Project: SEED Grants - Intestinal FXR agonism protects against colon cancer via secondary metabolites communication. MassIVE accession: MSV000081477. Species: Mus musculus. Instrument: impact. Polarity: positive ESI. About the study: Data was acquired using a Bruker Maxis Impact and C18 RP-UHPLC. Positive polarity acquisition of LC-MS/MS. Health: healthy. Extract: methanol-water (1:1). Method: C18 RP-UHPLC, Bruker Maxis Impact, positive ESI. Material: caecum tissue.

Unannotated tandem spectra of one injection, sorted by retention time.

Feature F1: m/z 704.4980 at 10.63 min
679.4603 100%, 670.4692 36%, 622.4235 42%, 621.4183 76%, 611.4167 39%, 563.3750 63%, 525.8554 40%, 506.3367 47%, 505.3308 84%, 496.8295 41%, 496.3273 61%, 487.3250 36%, 467.3056 40%, 447.2965 97%, 438.2897 45%, 409.2614 46%, 389.2486 99%, 380.2484 49%, 351.2256 37%, 313.1971 43%, 175.1327 60%, 157.1223 52%

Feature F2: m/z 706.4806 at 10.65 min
706.4878 100%, 679.4669 11%, 622.4167 7%, 621.4134 8%, 619.4020 5%, 612.4116 7%, 583.8945 5%, 583.3995 8%, 564.3802 8%, 563.3738 13%, 525.3577 5%, 505.3414 8%, 496.3484 7%, 467.3116 7%, 448.2946 6%, 447.2901 15%, 409.2655 7%, 389.2477 11%, 380.2422 7%, 313.1956 5%, 233.1737 6%, 157.1239 6%

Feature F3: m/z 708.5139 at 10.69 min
706.8226 92%, 706.7339 5%, 706.4814 100%, 706.1486 87%, 680.4718 5%, 679.4937 7%, 664.4632 25%, 663.4556 43%, 609.3864 5%, 608.3987 22%, 607.4519 6%, 607.3927 62%, 552.3394 22%, 551.3327 83%, 496.2712 16%, 495.2654 55%, 467.8123 6%, 467.3328 5%, 439.2054 6%, 371.2362 5%, 175.0363 6%, 117.0897 12%

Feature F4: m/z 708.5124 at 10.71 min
706.8157 24%, 706.4838 44%, 706.1475 26%, 680.4597 3%, 665.4595 5%, 664.4570 36%, 663.4531 52%, 642.9393 2%, 622.4185 3%, 609.3963 7%, 608.3934 30%, 607.3920 87%, 553.3255 5%, 552.4025 3%, 552.3315 36%, 551.3295 100%, 497.2758 6%, 496.2697 34%, 495.2685 96%, 440.2107 6%, 439.2036 20%, 380.2375 3%

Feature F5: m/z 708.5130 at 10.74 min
706.8201 23%, 706.4808 52%, 706.1515 13%, 665.4724 4%, 664.4553 26%, 663.4562 60%, 609.4001 7%, 608.3942 36%, 607.3907 77%, 563.3771 3%, 553.3418 9%, 552.3344 34%, 551.3315 100%, 497.2737 4%, 496.2716 31%, 495.2687 91%, 439.2055 14%, 409.2742 4%, 387.0033 3%, 383.1453 6%, 176.0662 4%, 104.0114 4%

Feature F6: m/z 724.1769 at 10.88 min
680.4694 34%, 679.4581 94%, 621.4143 93%, 583.3956 38%, 563.3785 53%, 554.8696 27%, 554.3730 29%, 505.3375 99%, 496.3300 52%, 467.3079 86%, 447.2915 97%, 438.7884 47%, 438.2856 60%, 409.2729 100%, 390.2580 30%, 389.2504 49%, 342.2231 30%, 291.2224 29%, 233.1779 31%, 215.1425 30%, 175.1298 31%, 117.0940 82%

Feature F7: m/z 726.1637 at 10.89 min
726.1620 100%, 680.4657 21%, 679.4511 18%, 622.4193 10%, 621.4294 21%, 612.9105 13%, 612.4310 20%, 563.3782 22%, 525.3492 17%, 505.3388 16%, 496.3213 16%, 467.8056 22%, 467.3112 11%, 447.2960 27%, 409.2640 28%, 389.2542 12%, 380.2491 12%, 351.2229 14%, 313.2052 10%, 233.1740 10%, 186.1232 17%, 117.0919 12%

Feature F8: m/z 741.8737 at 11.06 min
738.5150 27%, 737.4991 71%, 679.4571 88%, 621.4246 94%, 603.4107 27%, 583.9036 27%, 583.3954 26%, 564.3770 28%, 563.3722 65%, 525.3569 36%, 505.3288 76%, 496.8281 27%, 447.2956 85%, 438.2885 27%, 409.2647 44%, 389.2503 73%, 313.1896 29%, 234.1809 31%, 233.1771 100%, 206.1445 32%, 175.1310 72%, 117.0902 64%

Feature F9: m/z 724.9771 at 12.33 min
724.9738 3%, 713.9585 5%, 712.9544 2%, 711.9626 10%, 704.9653 3%, 703.9603 50%, 702.9637 13%, 701.9611 100%, 685.9516 6%, 684.9547 4%, 683.9524 24%, 682.9614 3%, 681.9584 10%, 663.9384 3%, 661.9550 3%, 637.9551 3%, 617.9562 3%, 602.0262 4%, 582.0146 8%, 560.9922 3%

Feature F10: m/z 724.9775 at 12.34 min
713.9732 6%, 712.9572 4%, 711.9561 13%, 704.9586 5%, 703.9579 48%, 702.9620 18%, 701.9609 100%, 693.6849 2%, 685.9489 7%, 684.9578 3%, 683.9500 24%, 681.9561 12%, 663.9511 3%, 639.9608 3%, 637.9540 5%, 622.0272 6%, 617.9307 2%, 602.0211 5%, 582.0135 11%, 538.2347 2%, 520.0022 2%

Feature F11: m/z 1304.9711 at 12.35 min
1304.9713 14%, 713.9559 3%, 711.9567 13%, 704.9651 4%, 703.9606 39%, 702.9619 18%, 702.0587 2%, 701.9607 100%, 685.9503 5%, 684.9471 3%, 683.9504 21%

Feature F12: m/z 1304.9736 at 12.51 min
1304.9689 28%, 713.9405 6%, 711.9612 12%, 704.9606 4%, 703.9610 42%, 702.9601 16%, 701.9606 100%, 686.9526 2%, 685.9489 9%, 684.9615 4%, 683.9472 24%, 622.0344 4%
